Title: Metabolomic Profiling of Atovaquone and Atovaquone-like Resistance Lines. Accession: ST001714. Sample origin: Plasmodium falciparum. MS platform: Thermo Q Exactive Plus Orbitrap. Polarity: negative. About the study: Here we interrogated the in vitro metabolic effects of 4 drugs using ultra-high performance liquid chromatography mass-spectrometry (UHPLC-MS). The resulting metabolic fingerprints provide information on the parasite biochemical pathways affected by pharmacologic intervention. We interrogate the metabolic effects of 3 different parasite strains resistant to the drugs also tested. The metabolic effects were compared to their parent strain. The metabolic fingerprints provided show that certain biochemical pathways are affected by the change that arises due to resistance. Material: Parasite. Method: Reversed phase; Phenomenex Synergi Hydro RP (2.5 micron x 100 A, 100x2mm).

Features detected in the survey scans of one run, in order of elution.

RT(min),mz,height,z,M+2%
18.20,481.328,1.6e5,1,-
18.20,346.185,1.3e5,-,-
18.20,390.227,1.1e5,-,-
18.20,356.281,1.1e5,-,-
18.20,494.242,1.0e5,-,-
18.20,352.250,1.0e5,-,-
18.20,328.286,9.7e4,-,-
18.20,506.360,7.0e4,-,-
18.20,422.204,6.5e4,-,-
18.20,399.287,5.8e4,-,-
18.20,321.182,5.6e4,-,-
18.20,302.178,4.7e4,-,-
18.21,432.279,1.3e5,-,-
18.21,280.228,1.0e5,-,-
18.21,298.119,6.5e4,-,-
18.21,333.211,6.4e4,-,-
18.21,336.149,6.0e4,-,-
18.21,345.189,5.3e4,-,-
18.21,503.310,4.8e4,-,-
18.21,276.137,4.7e4,-,-
18.22,474.271,1.3e5,-,-
18.22,337.250,8.2e4,-,-
18.22,340.286,7.5e4,-,-
18.22,424.256,6.7e4,-,-
18.22,482.324,6.3e4,-,-
18.23,352.166,7.1e4,-,-
18.23,411.188,6.5e4,-,-
18.23,400.307,4.7e4,-,-
18.24,342.265,1.4e5,-,-
18.24,427.318,1.1e5,-,-
18.24,550.386,4.8e4,-,-
18.24,475.354,4.7e4,-,-
18.25,301.177,2.9e5,1,-
18.25,536.370,1.6e5,1,-
18.25,314.270,5.9e4,-,-
18.25,324.255,5.0e4,-,-
18.25,490.365,4.7e4,-,-
18.26,251.177,8.2e4,-,-
18.26,459.284,5.9e4,-,-
18.27,520.376,1.2e5,1,-
18.27,464.231,5.4e4,-,-
18.28,344.979,2.8e5,-,-
18.28,420.225,2.1e5,1,-
18.28,354.265,1.7e5,1,-
18.28,345.195,9.9e4,-,-
18.28,280.983,5.2e4,-,-
18.29,278.137,5.8e4,-,-
18.31,297.959,6.7e4,-,-
18.31,561.340,6.7e4,-,-
18.32,368.317,5.3e4,-,-
18.33,510.329,1.6e5,1,-
18.33,492.246,1.3e5,1,-
18.33,453.333,9.4e4,-,-
18.33,287.044,6.9e4,-,-
18.33,299.099,5.7e4,-,-
18.33,256.072,5.5e4,-,-
18.33,481.365,5.1e4,-,-
18.33,364.174,4.8e4,-,-
18.34,439.318,1.4e5,1,-
18.34,435.236,9.9e4,-,-
18.34,454.230,9.0e4,-,-
18.34,347.066,7.5e4,-,-
18.34,415.354,7.5e4,-,-
18.34,491.323,7.4e4,-,-
18.35,271.091,2.1e5,-,-
18.35,465.307,9.9e4,-,-
18.35,313.115,6.9e4,-,-
18.35,372.251,6.4e4,-,-
18.36,437.204,2.9e5,1,-
18.36,282.948,2.8e5,-,-
18.36,337.286,1.5e5,1,-
18.36,253.074,1.2e5,-,-
18.36,483.226,1.1e5,-,-
18.36,438.286,8.4e4,-,-
18.36,262.122,7.0e4,-,-
18.36,327.265,6.6e4,-,-
18.36,454.281,6.4e4,-,-
18.36,309.132,6.0e4,-,-
18.36,476.282,5.2e4,-,-
18.36,289.051,5.1e4,-,-
18.37,528.354,2.5e5,1,-
18.37,525.355,2.2e5,1,-
18.37,270.207,1.8e5,1,-
18.37,506.261,1.6e5,1,-
18.37,330.192,1.4e5,-,-
18.37,440.302,1.4e5,1,-
18.37,341.245,1.4e5,-,-
18.37,456.297,1.3e5,1,-
18.37,527.370,1.1e5,1,-
18.37,597.412,1.1e5,1,-
18.37,380.206,1.0e5,-,-
18.37,521.272,7.8e4,-,-
18.37,478.279,7.5e4,-,-
18.37,541.350,7.0e4,-,-
18.37,529.386,6.7e4,-,-
18.37,472.329,6.6e4,-,-
18.37,360.259,6.3e4,-,-
18.37,458.313,6.0e4,-,-
18.37,552.284,5.7e4,-,-
18.37,407.255,5.0e4,-,-
